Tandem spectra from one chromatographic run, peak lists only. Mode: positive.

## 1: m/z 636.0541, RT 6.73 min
128.0770:0.119 / 169.1348:0.072 / 197.1291:0.296 / 199.1098:0.584 / 214.1163:0.075 / 242.1506:0.121 / 270.1452:1.000 / 271.1499:0.117 / 282.1800:0.783 / 283.1804:0.118 / 299.1747:0.359 / 327.1998:0.076 / 355.1958:0.841 / 356.2016:0.156 / 375.2179:0.081 / 384.2214:0.224 / 395.2650:0.172 / 412.2574:0.076 / 440.2449:0.242 / 441.2493:0.094 / 481.2753:0.070 / 523.3234:0.083

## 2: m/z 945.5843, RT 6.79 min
270.1454:0.088 / 282.1790:0.202 / 355.1966:0.200 / 375.2242:0.095 / 395.2619:0.127 / 440.2491:0.368 / 441.2535:0.067 / 468.3184:0.041 / 523.3228:0.068 / 568.3045:0.062 / 652.3674:0.073 / 653.3613:0.283 / 654.3629:0.062 / 738.4142:0.331 / 739.4160:0.130 / 769.4808:1.000 / 770.4829:0.475 / 771.4911:0.109 / 851.4942:0.125 / 852.5085:0.065 / 922.5306:0.111 / 923.5309:0.057

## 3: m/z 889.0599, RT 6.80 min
270.3166:0.169 / 296.1982:0.191 / 300.1560:0.404 / 301.1570:0.161 / 341.2159:0.139 / 381.2574:0.201 / 413.2365:0.493 / 426.2703:0.168 / 498.2896:0.162 / 512.3086:1.000 / 513.3078:0.292 / 514.3148:0.158 / 537.3429:0.197 / 612.4086:0.346 / 613.4080:0.310 / 622.3961:0.197 / 653.4073:0.169 / 739.4307:0.321 / 740.4405:0.154 / 750.4649:0.111 / 838.4979:0.230 / 853.5656:0.137

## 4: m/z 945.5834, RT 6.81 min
270.1475:0.065 / 282.1812:0.146 / 355.1978:0.247 / 375.2218:0.120 / 383.2645:0.049 / 395.2654:0.112 / 396.2664:0.054 / 440.2487:0.369 / 441.2534:0.069 / 523.3234:0.070 / 568.3096:0.048 / 652.3692:0.045 / 653.3583:0.201 / 654.3639:0.104 / 738.4156:0.269 / 739.4197:0.106 / 769.4834:1.000 / 770.4833:0.431 / 771.4899:0.104 / 851.5008:0.100 / 852.5045:0.057 / 922.5287:0.065

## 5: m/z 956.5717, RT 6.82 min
270.1436:0.202 / 282.1834:0.214 / 355.1960:0.637 / 375.2239:0.138 / 395.2640:0.167 / 440.2509:0.887 / 441.2576:0.265 / 454.2713:0.145 / 653.3548:0.608 / 654.3748:0.271 / 738.4179:0.889 / 739.4127:0.329 / 768.4899:0.148 / 769.4880:0.625 / 770.4899:0.715 / 771.4737:0.203 / 783.4959:0.223 / 791.4641:1.000 / 792.4797:0.581 / 793.4678:0.146 / 851.4996:0.160 / 852.5070:0.154

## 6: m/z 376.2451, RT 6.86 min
112.9939:0.054 / 121.1073:0.033 / 136.1148:0.078 / 164.1083:0.085 / 181.1032:0.035 / 182.1207:0.033 / 202.0846:0.040 / 203.0935:0.069 / 204.1003:0.066 / 216.0937:0.036 / 231.1182:0.038 / 264.1228:0.456 / 265.1233:0.047 / 316.2243:0.156 / 317.2208:0.044 / 318.2404:0.034 / 347.9189:0.038 / 376.2444:1.000

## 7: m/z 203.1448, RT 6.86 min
107.0536:1.000 / 108.0596:0.068 / 115.0613:0.048 / 120.0591:0.125 / 121.0671:0.048 / 123.0125:0.046 / 131.0940:0.053 / 133.0684:0.447 / 135.0850:0.545 / 142.0722:0.049 / 147.0787:0.055 / 148.0862:0.077 / 159.0846:0.045 / 160.0875:0.065 / 175.1107:0.127 / 177.0888:0.062

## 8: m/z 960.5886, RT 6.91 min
270.1453:0.150 / 282.1814:0.235 / 355.1953:0.448 / 389.2305:0.121 / 395.2596:0.102 / 440.2490:0.862 / 441.2518:0.126 / 523.3198:0.086 / 568.3427:0.092 / 653.3710:0.242 / 654.3625:0.126 / 680.4296:0.088 / 738.4128:0.292 / 739.4156:0.182 / 752.4371:0.097 / 769.4738:0.218 / 770.4924:0.166 / 783.5039:1.000 / 784.4972:0.487 / 785.5035:0.121 / 792.4788:0.089 / 851.5193:0.100

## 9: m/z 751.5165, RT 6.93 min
133.0857:0.027 / 146.9857:0.027 / 177.1098:0.031 / 181.0859:0.025 / 211.0706:0.037 / 259.1361:0.027 / 260.8264:0.027 / 270.9671:0.041 / 281.0425:0.024 / 306.1031:0.031 / 328.0092:0.025 / 352.1408:0.027 / 372.8589:0.025 / 400.1834:0.028 / 425.2190:0.024 / 431.2689:0.025 / 474.2299:0.028 / 622.0669:0.024 / 653.2720:0.025 / 751.5147:1.000

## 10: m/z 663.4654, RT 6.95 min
184.0762:0.014 / 261.2144:0.006 / 274.1808:0.005 / 280.1385:0.005 / 283.1649:0.007 / 284.3307:0.008 / 351.9602:0.005 / 356.1042:0.006 / 361.1759:0.007 / 367.1849:0.006 / 495.2536:0.005 / 551.2750:0.006 / 558.0162:0.005 / 602.0148:0.006 / 621.9615:0.006 / 622.0343:0.027 / 649.4146:0.006 / 663.4652:1.000

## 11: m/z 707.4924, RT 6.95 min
104.1146:0.027 / 107.0931:0.019 / 121.0369:0.018 / 147.1208:0.016 / 161.9646:0.016 / 163.0333:0.017 / 168.0069:0.016 / 184.0763:0.033 / 199.1491:0.015 / 231.1461:0.015 / 233.0784:0.016 / 254.1951:0.016 / 262.1519:0.016 / 309.1866:0.015 / 342.2120:0.018 / 344.7838:0.017 / 352.0995:0.016 / 473.3832:0.017 / 519.2501:0.015 / 547.3755:0.015 / 564.4454:0.019 / 707.4915:1.000

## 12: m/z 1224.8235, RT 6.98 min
340.2573:0.067 / 368.2551:0.281 / 384.2276:0.074 / 453.3071:0.802 / 454.3095:0.266 / 469.2794:0.077 / 510.3276:0.158 / 567.3508:0.503 / 568.3475:0.128 / 666.4196:0.721 / 667.4225:0.243 / 668.4325:0.089 / 751.4725:1.000 / 752.4750:0.392 / 753.4761:0.084 / 772.5258:0.115 / 808.4975:0.413 / 809.5020:0.224 / 921.5797:0.570 / 922.5869:0.294 / 923.5875:0.069 / 1020.6863:0.079

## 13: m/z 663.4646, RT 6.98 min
109.1061:0.040 / 140.0722:0.041 / 153.0040:0.050 / 161.1034:0.063 / 184.0758:0.038 / 227.1245:0.083 / 244.0663:0.046 / 245.1503:0.049 / 272.0880:0.037 / 276.1608:0.039 / 281.0950:0.046 / 284.3311:0.070 / 356.1917:0.044 / 502.5172:0.039 / 519.2576:0.087 / 520.2600:0.044 / 528.9717:0.037 / 567.0974:0.040 / 622.0072:0.065 / 622.0413:0.105 / 663.4702:1.000

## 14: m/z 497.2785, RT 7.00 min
203.1429:0.014 / 217.1456:0.020 / 220.1776:0.018 / 235.0551:0.018 / 248.0957:0.015 / 252.1185:0.015 / 253.0453:0.016 / 307.1471:0.017 / 308.1029:0.017 / 366.1817:0.014 / 386.1571:0.019 / 420.2381:0.019 / 440.2562:0.015 / 441.2158:0.221 / 441.4524:0.014 / 442.2195:0.072 / 482.2367:0.015 / 494.5604:0.038 / 495.5660:0.015 / 497.2776:1.000

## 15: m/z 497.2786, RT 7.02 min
105.0715:0.016 / 121.1062:0.018 / 150.1275:0.016 / 176.0678:0.017 / 202.1072:0.026 / 261.0461:0.016 / 282.3222:0.014 / 308.1169:0.020 / 309.1099:0.024 / 385.1620:0.031 / 386.0957:0.014 / 441.2149:0.358 / 442.2196:0.085 / 443.1905:0.014 / 443.2224:0.019 / 459.2175:0.015 / 497.2768:1.000

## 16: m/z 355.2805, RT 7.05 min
98.1008:0.008 / 99.0676:0.007 / 113.0843:0.009 / 117.0807:0.009 / 148.0891:0.008 / 170.1241:0.009 / 173.0847:0.022 / 191.0658:0.009 / 231.1523:0.009 / 253.2542:0.009 / 282.3217:0.008 / 288.8538:0.009 / 331.2945:0.007 / 336.3217:0.007 / 336.3578:0.015 / 355.2812:1.000

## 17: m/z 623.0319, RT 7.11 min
287.9479:0.038 / 289.9432:0.055 / 290.9289:0.038 / 291.9395:0.038 / 331.9526:0.106 / 351.9591:0.076 / 353.9541:0.040 / 393.9700:0.196 / 395.9637:0.043 / 413.9763:0.154 / 415.9709:0.154 / 416.9631:0.038 / 455.9871:0.193 / 457.9809:0.068 / 475.9937:0.191 / 477.9898:0.379 / 478.9832:0.036 / 540.0065:0.965 / 541.0075:0.102 / 558.0162:0.332 / 559.0190:0.045 / 623.0321:1.000

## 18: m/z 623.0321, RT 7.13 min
269.9394:0.052 / 287.9470:0.046 / 289.9443:0.083 / 329.9593:0.042 / 331.9537:0.146 / 333.9502:0.051 / 351.9596:0.082 / 353.9559:0.056 / 373.9640:0.044 / 393.9705:0.220 / 395.9667:0.057 / 413.9769:0.159 / 415.9727:0.153 / 455.9868:0.218 / 457.9823:0.069 / 475.9925:0.216 / 477.9893:0.379 / 540.0067:1.000 / 541.0072:0.113 / 558.0172:0.374 / 559.0208:0.044 / 623.0327:0.852

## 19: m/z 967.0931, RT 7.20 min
155.0826:0.065 / 270.1459:0.075 / 271.1511:0.069 / 282.1805:0.173 / 355.1988:0.300 / 357.2200:0.065 / 377.2391:0.069 / 395.2633:0.160 / 453.2999:0.141 / 468.2871:0.082 / 510.3406:0.072 / 596.3463:0.102 / 681.4033:0.266 / 682.3880:0.149 / 766.4421:0.453 / 767.4458:0.263 / 768.4577:0.061 / 769.4805:1.000 / 770.4907:0.500 / 771.4852:0.122 / 879.5330:0.145 / 964.6157:0.067

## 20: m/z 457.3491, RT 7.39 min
125.0624:0.019 / 125.1299:0.018 / 164.1153:0.016 / 165.0920:0.022 / 175.1534:0.015 / 190.1612:0.016 / 202.1696:0.017 / 239.1141:0.016 / 261.0875:0.017 / 415.3211:0.018 / 457.3496:1.000

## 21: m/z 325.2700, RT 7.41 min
98.0802:0.162 / 98.9918:0.131 / 111.1096:0.114 / 137.1386:0.143 / 167.1025:0.105 / 180.0485:0.091 / 181.1201:0.298 / 236.0662:0.098 / 265.2466:0.103 / 298.2401:0.100 / 325.2657:1.000

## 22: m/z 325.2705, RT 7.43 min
105.0782:0.696 / 110.0630:0.512 / 110.1109:0.793 / 123.1198:0.472 / 145.1055:0.432 / 147.0817:0.560 / 179.1453:0.456 / 181.1186:0.560 / 211.2110:0.512 / 223.1042:0.480 / 236.1139:0.432 / 241.0853:0.528 / 243.0730:0.536 / 284.3354:1.000 / 296.9752:0.424 / 317.8993:0.424 / 322.3484:0.496 / 323.3503:0.977 / 325.2718:1.000

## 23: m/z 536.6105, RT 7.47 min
282.2762:0.006 / 284.3298:0.056 / 285.3349:0.016 / 287.0975:0.005 / 534.6006:0.020 / 536.6106:1.000

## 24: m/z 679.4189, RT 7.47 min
139.1154:0.024 / 140.0708:0.033 / 161.0948:0.026 / 162.1390:0.026 / 184.0747:0.070 / 203.1146:0.026 / 211.0972:0.031 / 219.1695:0.034 / 223.0963:0.023 / 280.3054:0.023 / 292.0308:0.028 / 297.2609:0.024 / 323.1751:0.031 / 325.1782:0.050 / 345.2178:0.026 / 351.2502:0.027 / 403.3038:0.026 / 486.9955:0.029 / 507.2874:0.026 / 677.4012:0.078 / 677.4608:0.034 / 679.4180:1.000

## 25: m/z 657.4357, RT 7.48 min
149.0414:0.047 / 149.0616:0.113 / 161.0576:0.040 / 163.1158:0.194 / 184.9799:0.037 / 185.1097:0.040 / 201.0922:0.054 / 219.1748:0.204 / 259.1691:0.238 / 260.1804:0.052 / 267.1235:1.000 / 268.1276:0.186 / 269.1282:0.070 / 269.1690:0.046 / 323.1449:0.045 / 323.1836:0.780 / 324.1866:0.152 / 347.2896:0.049 / 415.0735:0.038 / 415.1734:0.210 / 471.2372:0.188 / 527.2972:0.081

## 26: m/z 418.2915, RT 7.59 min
183.1378:0.059 / 227.1150:0.059 / 237.1707:0.053 / 239.9525:0.046 / 242.8541:0.055 / 250.1684:0.049 / 306.1688:0.184 / 327.0109:0.051 / 362.2216:0.071 / 416.2701:0.056 / 418.2930:1.000

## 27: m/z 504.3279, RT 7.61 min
107.0529:0.066 / 190.1253:0.315 / 191.1261:0.063 / 206.1182:0.127 / 208.1384:0.118 / 216.0980:0.081 / 218.1113:0.101 / 234.1128:0.069 / 236.1284:0.334 / 237.1342:0.069 / 252.1254:0.110 / 254.1398:0.463 / 332.1915:0.262 / 333.1900:0.063 / 363.2422:0.072 / 388.2353:0.063 / 390.2000:0.062 / 392.2052:0.358 / 444.3083:0.375 / 445.3152:0.113 / 446.3185:0.063 / 504.3268:1.000

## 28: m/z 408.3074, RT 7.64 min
109.1061:0.068 / 121.0688:0.066 / 123.1210:0.080 / 127.1158:0.062 / 136.0755:0.138 / 150.0645:0.086 / 151.0973:0.074 / 154.1600:0.065 / 164.1115:0.224 / 175.1060:0.077 / 178.1248:0.258 / 187.1172:0.128 / 192.1392:0.209 / 206.1489:0.146 / 207.1441:0.058 / 208.1058:0.079 / 250.1768:1.000 / 251.1706:0.084 / 266.1729:0.222 / 305.2347:0.067 / 347.1252:0.072 / 406.3209:0.102

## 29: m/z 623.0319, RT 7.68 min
125.9955:0.037 / 269.9371:0.035 / 289.9432:0.066 / 291.9385:0.050 / 329.9576:0.040 / 331.9531:0.106 / 351.9615:0.073 / 353.9547:0.043 / 373.9671:0.040 / 393.9706:0.240 / 395.9657:0.039 / 413.9786:0.142 / 415.9713:0.123 / 455.9896:0.179 / 457.9806:0.060 / 475.9928:0.225 / 477.9898:0.379 / 540.0071:1.000 / 541.0090:0.110 / 558.0189:0.304 / 559.0168:0.041 / 623.0339:0.935

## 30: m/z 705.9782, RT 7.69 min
184.0742:0.352 / 212.1675:0.475 / 242.1549:0.145 / 269.1852:0.620 / 270.1869:0.173 / 270.2201:0.181 / 286.2377:0.178 / 299.1693:0.251 / 340.2546:0.341 / 368.2543:1.000 / 369.2571:0.336 / 384.2299:0.212 / 441.2863:0.186 / 453.3100:0.565 / 454.3105:0.233 / 469.2716:0.293 / 470.2708:0.144 / 567.3570:0.148 / 568.3810:0.529 / 569.3812:0.227 / 703.4817:0.174 / 704.4157:0.147

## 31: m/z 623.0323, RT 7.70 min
269.9372:0.039 / 287.9469:0.050 / 289.9440:0.067 / 331.9547:0.106 / 351.9596:0.082 / 353.9533:0.058 / 373.9645:0.041 / 393.9704:0.214 / 395.9659:0.049 / 413.9762:0.120 / 415.9718:0.129 / 455.9865:0.195 / 457.9840:0.040 / 475.9936:0.202 / 476.9942:0.036 / 477.9897:0.364 / 478.9865:0.039 / 540.0067:1.000 / 541.0074:0.097 / 558.0165:0.312 / 623.0320:0.973

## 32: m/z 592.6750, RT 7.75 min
109.0763:0.021 / 137.0988:0.017 / 178.1245:0.017 / 182.0851:0.018 / 184.0762:0.019 / 194.0455:0.020 / 198.9786:0.019 / 200.1490:0.016 / 211.0966:0.020 / 217.2001:0.021 / 271.2025:0.016 / 281.1384:0.020 / 284.3342:0.027 / 285.1147:0.016 / 302.2249:0.016 / 340.3922:0.020 / 341.3940:0.020 / 357.8108:0.017 / 417.1382:0.017 / 577.6175:0.023 / 590.6673:0.062 / 592.6736:1.000

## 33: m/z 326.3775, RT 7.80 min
95.0581:0.009 / 98.1046:0.012 / 107.0868:0.009 / 116.1132:0.008 / 121.1085:0.014 / 125.1035:0.007 / 139.1150:0.011 / 140.1429:0.008 / 155.1519:0.008 / 191.1786:0.009 / 198.1895:0.008 / 200.2064:0.008 / 284.2296:0.009 / 284.2943:0.107 / 285.2978:0.035 / 324.3565:0.017 / 326.3771:1.000

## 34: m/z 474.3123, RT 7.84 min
147.1169:0.038 / 250.0638:0.314 / 251.0667:0.068 / 306.1246:0.805 / 307.1311:0.120 / 362.1863:1.000 / 363.1917:0.197 / 418.2481:0.101

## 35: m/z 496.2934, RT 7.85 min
106.9542:0.040 / 109.1101:0.027 / 121.0170:0.027 / 123.0415:0.037 / 157.0810:0.028 / 167.0681:0.034 / 168.1779:0.031 / 199.0760:0.033 / 240.2440:0.031 / 240.2655:0.028 / 242.2891:0.054 / 244.2608:0.027 / 268.2878:0.080 / 296.3355:0.052 / 310.3473:0.032 / 494.3181:0.034 / 494.5630:0.239 / 496.2930:1.000

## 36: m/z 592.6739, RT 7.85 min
95.0911:0.015 / 108.0981:0.015 / 119.0917:0.020 / 124.0761:0.015 / 141.1344:0.018 / 153.1312:0.014 / 159.1167:0.013 / 179.0832:0.014 / 244.1348:0.015 / 245.1090:0.013 / 247.1187:0.013 / 268.9251:0.012 / 278.1424:0.024 / 284.3337:0.049 / 286.1479:0.020 / 304.1491:0.022 / 312.2899:0.015 / 323.1667:0.026 / 387.8649:0.012 / 418.2377:0.014 / 590.6568:0.047 / 592.6713:1.000

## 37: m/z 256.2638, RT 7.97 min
95.0918:0.044 / 98.0944:0.091 / 119.0589:0.066 / 125.1002:0.044 / 151.1106:0.053 / 156.1784:0.058 / 210.2286:0.045 / 210.9148:0.052 / 211.1554:0.044 / 212.2391:0.075 / 216.1038:0.065 / 217.1249:0.072 / 238.2558:0.149 / 256.2624:1.000

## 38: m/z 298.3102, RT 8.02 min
97.1103:0.026 / 102.0943:0.028 / 109.1041:0.021 / 121.1042:0.039 / 131.1317:0.018 / 139.1161:0.018 / 201.1270:0.018 / 225.1580:0.018 / 237.1042:0.020 / 256.2696:0.041 / 269.3004:0.018 / 298.3094:1.000

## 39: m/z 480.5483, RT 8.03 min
113.0989:0.013 / 121.0946:0.016 / 149.1357:0.015 / 184.9872:0.012 / 189.1690:0.012 / 190.1689:0.011 / 197.0773:0.012 / 223.0712:0.020 / 224.0617:0.012 / 228.2764:0.038 / 235.1628:0.011 / 256.2993:0.048 / 259.2421:0.022 / 269.2218:0.013 / 281.1265:0.012 / 284.3398:0.020 / 289.2862:0.011 / 331.2601:0.014 / 411.2693:0.011 / 478.3173:0.012 / 478.5313:0.010 / 480.5489:1.000

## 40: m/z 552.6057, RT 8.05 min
153.0698:0.039 / 167.0720:0.056 / 185.0866:0.296 / 186.0907:0.070 / 223.1315:0.040 / 236.1663:0.045 / 267.0783:0.044 / 268.2726:0.037 / 282.3035:0.054 / 283.2705:0.035 / 284.3332:0.057 / 296.2740:0.039 / 296.3314:0.396 / 297.3333:0.149 / 300.3205:0.134 / 324.3666:0.061 / 379.2192:0.039 / 439.2311:0.050 / 534.5900:0.089 / 549.3524:0.041 / 550.5934:0.673 / 552.6049:1.000

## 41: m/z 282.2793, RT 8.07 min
95.0922:0.069 / 96.0899:0.085 / 100.0798:0.060 / 107.0909:0.052 / 109.1046:0.073 / 110.1033:0.112 / 114.0950:0.063 / 124.1166:0.115 / 136.1154:0.064 / 137.0993:0.048 / 158.1618:0.065 / 180.1851:0.052 / 182.1922:0.062 / 197.1289:0.066 / 201.1269:0.055 / 201.1537:0.050 / 207.1892:0.057 / 214.2025:0.053 / 220.0542:0.050 / 264.2704:0.203 / 282.2777:1.000

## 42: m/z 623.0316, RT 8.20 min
125.9958:0.042 / 289.9429:0.077 / 290.9276:0.057 / 291.9387:0.042 / 329.9578:0.046 / 331.9525:0.105 / 333.9483:0.041 / 351.9616:0.103 / 353.9557:0.045 / 393.9709:0.210 / 395.9644:0.041 / 413.9770:0.155 / 415.9727:0.123 / 455.9890:0.165 / 457.9824:0.059 / 475.9924:0.228 / 477.9892:0.371 / 478.9854:0.051 / 540.0061:1.000 / 541.0078:0.114 / 558.0178:0.301 / 623.0327:0.917

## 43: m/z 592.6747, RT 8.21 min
107.0915:0.009 / 109.0719:0.007 / 116.0193:0.007 / 169.1100:0.008 / 179.0714:0.008 / 221.1171:0.008 / 240.1002:0.008 / 284.3307:0.026 / 285.0097:0.017 / 300.0618:0.009 / 311.2912:0.007 / 340.3879:0.020 / 355.0688:0.018 / 361.1363:0.010 / 441.2213:0.007 / 479.2701:0.011 / 497.2826:0.037 / 533.3780:0.010 / 543.2719:0.015 / 590.3961:0.022 / 590.6535:0.042 / 592.6732:1.000

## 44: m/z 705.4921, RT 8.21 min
138.0298:0.155 / 184.0748:1.000 / 198.0533:0.154 / 209.1190:0.164 / 211.0596:0.274 / 223.1317:0.464 / 247.1327:0.167 / 263.1252:0.205 / 311.1476:0.254 / 319.2238:0.149 / 335.2194:0.253 / 391.2423:0.192 / 445.2558:0.210 / 463.2652:0.795 / 464.2659:0.299 / 475.2635:0.318 / 487.2677:0.785 / 488.2748:0.210 / 557.3431:0.163 / 575.3544:0.431 / 617.4042:0.600 / 618.4051:0.250

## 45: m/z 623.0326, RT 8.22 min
269.9337:0.040 / 287.9466:0.048 / 289.9426:0.065 / 290.9277:0.051 / 311.9483:0.042 / 331.9540:0.129 / 333.9499:0.039 / 351.9575:0.087 / 353.9521:0.041 / 373.9638:0.042 / 393.9698:0.222 / 413.9738:0.151 / 415.9712:0.158 / 455.9857:0.163 / 457.9825:0.056 / 475.9938:0.243 / 477.9888:0.410 / 540.0059:1.000 / 541.0093:0.125 / 558.0168:0.303 / 559.0176:0.054 / 623.0331:0.995

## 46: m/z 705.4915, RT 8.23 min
184.0759:0.785 / 207.1017:0.421 / 211.0585:0.236 / 223.1328:0.266 / 263.1269:0.412 / 322.1379:0.144 / 335.2223:0.252 / 391.2468:0.144 / 423.2339:0.348 / 435.2357:0.180 / 463.2652:0.592 / 464.2716:0.155 / 475.2632:0.146 / 487.2652:1.000 / 488.2710:0.337 / 557.3444:0.369 / 575.3539:0.661 / 576.3560:0.241 / 577.3737:0.294 / 599.3934:0.141 / 617.4018:0.404 / 618.4121:0.133

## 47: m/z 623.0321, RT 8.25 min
269.9387:0.038 / 287.9456:0.051 / 289.9436:0.057 / 329.9574:0.039 / 331.9539:0.120 / 333.9493:0.039 / 351.9614:0.085 / 353.9566:0.050 / 393.9698:0.222 / 395.9678:0.041 / 413.9750:0.124 / 415.9727:0.133 / 455.9883:0.187 / 457.9811:0.073 / 475.9931:0.220 / 477.9893:0.368 / 478.9881:0.052 / 540.0060:1.000 / 541.0089:0.116 / 558.0162:0.313 / 559.0193:0.048 / 623.0332:0.867

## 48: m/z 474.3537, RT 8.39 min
145.0688:0.021 / 149.1405:0.023 / 171.0099:0.025 / 175.1221:0.026 / 185.0619:0.022 / 187.1031:0.020 / 188.0836:0.022 / 189.0359:0.020 / 197.0759:0.028 / 202.1331:0.022 / 215.0580:0.019 / 219.0274:0.018 / 223.1265:0.035 / 241.1116:0.019 / 282.1526:0.028 / 360.2175:0.023 / 362.2302:0.472 / 363.1721:0.034 / 363.2396:0.093 / 364.2402:0.026 / 472.4919:0.019 / 474.3566:1.000

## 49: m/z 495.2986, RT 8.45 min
147.0833:0.015 / 161.1122:0.018 / 173.1406:0.011 / 206.0635:0.014 / 207.1812:0.020 / 209.1132:0.012 / 234.0624:0.013 / 240.2662:0.014 / 241.1889:0.017 / 242.2826:0.023 / 249.1203:0.012 / 268.2936:0.012 / 297.3315:0.012 / 300.3167:0.028 / 339.3804:0.012 / 359.2711:0.016 / 407.2668:0.012 / 476.1378:0.013 / 492.5099:0.014 / 492.5688:0.013 / 493.1882:0.012 / 495.2974:1.000

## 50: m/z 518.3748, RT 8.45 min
249.0696:0.090 / 305.0881:0.027 / 305.1292:0.411 / 306.1336:0.088 / 361.1921:1.000 / 362.1919:0.242 / 363.1953:0.037 / 417.2519:0.355 / 418.2545:0.085 / 473.3141:0.167 / 474.3198:0.024

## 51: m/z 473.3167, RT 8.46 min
147.1185:0.027 / 173.0346:0.025 / 175.1154:0.029 / 203.1035:0.022 / 249.0675:0.404 / 250.0719:0.059 / 255.1247:0.022 / 305.1284:0.752 / 306.1323:0.149 / 360.2156:0.021 / 361.1909:1.000 / 362.1940:0.209 / 363.1970:0.027 / 417.2531:0.180 / 417.3564:0.025 / 418.2254:0.022 / 418.2591:0.045

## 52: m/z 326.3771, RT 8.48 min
121.0716:0.037 / 121.1071:0.037 / 140.1092:0.030 / 149.0255:0.041 / 158.1552:0.034 / 160.1228:0.032 / 186.2202:0.031 / 191.0987:0.033 / 237.1084:0.050 / 266.2433:0.030 / 266.2790:0.047 / 284.2949:0.620 / 285.2990:0.078 / 324.0738:0.047 / 324.3292:0.110 / 326.3768:1.000

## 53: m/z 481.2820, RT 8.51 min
112.9764:0.014 / 131.0730:0.014 / 142.1292:0.014 / 167.0883:0.013 / 170.1902:0.016 / 173.1033:0.013 / 173.2130:0.016 / 174.0291:0.016 / 191.1739:0.016 / 195.1449:0.017 / 200.2430:0.015 / 201.1651:0.013 / 226.1196:0.015 / 228.2797:0.018 / 256.3001:0.044 / 260.2149:0.013 / 284.3367:0.043 / 328.3568:0.031 / 349.1770:0.015 / 464.5194:0.015 / 479.3591:0.020 / 481.2821:1.000

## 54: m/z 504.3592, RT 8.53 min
107.0547:0.092 / 110.0793:0.091 / 149.0590:0.086 / 151.0543:0.084 / 172.0305:0.087 / 189.0267:0.099 / 200.1017:0.126 / 235.0586:0.259 / 265.0623:0.252 / 291.1133:0.316 / 321.1226:0.820 / 322.1231:0.096 / 347.1735:0.478 / 348.1821:0.156 / 377.1084:0.090 / 377.1891:1.000 / 378.1846:0.183 / 433.1704:0.091 / 433.2538:0.646 / 434.2598:0.110 / 489.3084:0.111 / 501.3824:0.110

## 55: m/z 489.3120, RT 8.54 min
101.0660:0.029 / 167.0739:0.041 / 177.1672:0.046 / 179.1076:0.026 / 182.0851:0.030 / 190.0312:0.025 / 265.0625:0.988 / 266.0675:0.114 / 267.0843:0.026 / 307.1373:0.026 / 321.1234:0.999 / 322.1234:0.219 / 323.1289:0.075 / 377.1096:0.036 / 377.1860:1.000 / 378.1912:0.349 / 379.2046:0.146 / 380.2049:0.034 / 433.1995:0.029 / 433.2499:0.037 / 434.2634:0.044 / 487.4132:0.041

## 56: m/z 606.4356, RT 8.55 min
189.1297:0.233 / 190.1287:0.143 / 207.1394:0.079 / 217.1248:0.423 / 218.1269:0.091 / 230.1535:0.104 / 235.1326:0.452 / 236.1359:0.067 / 258.1499:0.540 / 259.1551:0.070 / 267.2612:0.096 / 276.1612:1.000 / 277.1588:0.155 / 294.1698:0.090 / 322.1636:0.577 / 323.1660:0.103 / 323.3284:0.154 / 336.1779:0.371 / 364.1718:0.199 / 382.1734:0.073 / 434.2879:0.309 / 606.4341:0.244

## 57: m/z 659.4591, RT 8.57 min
99.0523:0.080 / 195.1101:0.088 / 223.1462:0.288 / 239.0899:0.135 / 269.1551:0.105 / 279.1628:0.121 / 333.1400:0.165 / 334.1342:0.129 / 335.2012:0.128 / 335.2692:0.097 / 353.2066:0.177 / 381.2749:0.237 / 417.2681:0.100 / 439.2030:0.086 / 445.2487:0.142 / 465.3266:0.139 / 488.2991:0.084 / 547.3401:0.281 / 548.3347:0.098 / 599.4507:0.237 / 600.4352:0.180 / 659.4578:1.000

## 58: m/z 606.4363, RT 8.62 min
189.1255:0.035 / 192.0635:0.048 / 217.1243:0.076 / 230.1588:0.031 / 235.1297:0.045 / 258.1443:0.084 / 267.2652:0.040 / 276.1581:0.369 / 277.1703:0.028 / 280.1534:0.046 / 296.3327:0.030 / 304.1527:0.177 / 322.1640:1.000 / 323.1638:0.148 / 323.3302:0.034 / 352.3861:0.030 / 388.2900:0.033 / 416.2851:0.043 / 434.2882:0.172 / 435.2934:0.037 / 546.4155:0.064 / 606.4388:0.092

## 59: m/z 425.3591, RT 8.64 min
114.0998:0.145 / 119.9815:0.039 / 133.1059:0.040 / 137.1006:0.039 / 170.0755:0.037 / 197.1517:0.046 / 219.1086:0.046 / 246.0300:0.038 / 247.1637:0.038 / 268.2926:0.039 / 272.2977:0.108 / 273.2926:0.076 / 300.3228:0.070 / 301.3248:0.046 / 312.3159:0.054 / 315.1499:0.053 / 338.3773:0.281 / 339.1716:0.045 / 340.3810:0.078 / 356.3908:0.069 / 409.3659:0.043 / 425.3591:1.000

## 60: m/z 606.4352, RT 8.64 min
147.1180:0.033 / 157.1074:0.036 / 176.1096:0.051 / 192.0674:0.059 / 258.1478:0.132 / 267.2692:0.039 / 276.1595:0.492 / 277.1618:0.077 / 280.1537:0.052 / 296.3269:0.061 / 297.3289:0.036 / 304.1528:0.195 / 322.1632:1.000 / 323.1699:0.227 / 323.3280:0.055 / 352.3914:0.051 / 388.2850:0.065 / 416.2793:0.045 / 434.2896:0.156 / 435.2860:0.052 / 546.4145:0.065 / 606.4413:0.039

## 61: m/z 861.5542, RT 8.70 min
149.0626:0.068 / 163.1146:0.116 / 219.1769:0.072 / 267.1235:0.069 / 415.1748:1.000 / 416.1782:0.273 / 471.2372:0.847 / 472.2401:0.264 / 473.2450:0.053 / 527.3004:0.771 / 528.3028:0.264 / 529.3076:0.048 / 563.2272:0.198 / 564.2319:0.075 / 581.2386:0.108 / 583.3627:0.069 / 619.2891:0.142 / 620.2891:0.062 / 637.3018:0.058 / 675.3529:0.138 / 731.4166:0.108 / 732.4214:0.049

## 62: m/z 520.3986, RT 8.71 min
121.1038:0.038 / 149.0985:0.098 / 150.1002:0.032 / 163.1161:0.046 / 181.1248:0.052 / 190.1254:0.083 / 191.1077:0.232 / 208.1306:0.055 / 209.1157:0.058 / 219.1107:0.024 / 232.1353:0.161 / 237.1140:0.041 / 250.1438:1.000 / 251.1448:0.154 / 270.3151:0.026 / 278.1375:0.218 / 279.1396:0.025 / 296.1488:0.149 / 297.1504:0.051 / 408.2746:0.078 / 409.2792:0.026 / 520.3961:0.231

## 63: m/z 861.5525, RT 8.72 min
149.0623:0.067 / 163.1135:0.113 / 219.1736:0.054 / 259.1705:0.116 / 267.1252:0.039 / 415.1752:1.000 / 416.1786:0.239 / 471.2362:0.730 / 472.2400:0.184 / 473.2429:0.038 / 527.3011:0.688 / 528.3087:0.165 / 563.2292:0.208 / 564.2366:0.063 / 581.2391:0.081 / 583.3680:0.055 / 619.2973:0.094 / 620.2973:0.038 / 675.3486:0.057 / 676.3705:0.048 / 731.4214:0.101 / 861.5570:0.068

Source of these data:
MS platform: maXis
Sample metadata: run type: blank
Project: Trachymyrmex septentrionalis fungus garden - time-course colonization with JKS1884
